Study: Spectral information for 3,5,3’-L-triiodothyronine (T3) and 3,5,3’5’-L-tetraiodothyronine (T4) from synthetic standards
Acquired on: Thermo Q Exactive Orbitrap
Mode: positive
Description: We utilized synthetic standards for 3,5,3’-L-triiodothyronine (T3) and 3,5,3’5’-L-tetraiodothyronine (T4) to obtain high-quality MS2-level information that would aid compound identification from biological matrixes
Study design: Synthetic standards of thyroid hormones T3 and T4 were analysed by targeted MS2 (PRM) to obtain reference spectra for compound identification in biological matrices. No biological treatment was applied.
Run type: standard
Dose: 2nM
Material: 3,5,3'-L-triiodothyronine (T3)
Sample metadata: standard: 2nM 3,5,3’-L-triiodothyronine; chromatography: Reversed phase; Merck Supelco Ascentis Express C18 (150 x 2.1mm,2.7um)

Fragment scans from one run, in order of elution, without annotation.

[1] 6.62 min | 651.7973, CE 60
strong (>30%): 74.4282 91.6452 122.2389 124.7851 208.3796 316.5481 321.8441

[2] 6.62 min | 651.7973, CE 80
strong (>30%): 88.1206 94.0044 125.0258 224.9137 316.0649 571.2425

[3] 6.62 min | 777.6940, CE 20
strong (>30%): 252.1228 332.9670 446.6643 609.2773 622.1035

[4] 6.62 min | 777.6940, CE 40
strong (>30%): 149.0772 211.2403 571.0609 707.4520

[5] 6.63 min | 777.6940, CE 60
strong (>30%): 107.0241 183.1646 279.2663 295.2488

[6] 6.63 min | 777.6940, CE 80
strong (>30%): 65.9016 121.0999 148.0333 158.0507 172.9684 296.0299 572.8661

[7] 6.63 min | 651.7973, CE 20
strong (>30%): 63.3657 65.4928 97.2807 100.1007 103.5689 115.1349 121.4285 122.5252 129.6321 266.3666

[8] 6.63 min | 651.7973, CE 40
strong (>30%): 51.7561 63.1703 63.5091 78.3756 91.6429 133.6539 134.3553 343.6869 434.4680 621.0989

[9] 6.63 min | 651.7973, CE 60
strong (>30%): 111.1519 136.0194 138.8661 365.8483 547.1422

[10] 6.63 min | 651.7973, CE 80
strong (>30%): 102.0098 102.1067 127.1244 136.9818 174.0345 274.1375 324.3925 350.0338 500.4650

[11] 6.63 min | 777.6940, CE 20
strong (>30%): 104.8942 170.1658 216.9128 265.7469 361.0117 571.6921 641.3600

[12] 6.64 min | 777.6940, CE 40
strong (>30%): 178.0368 208.0501 334.9515 696.4799
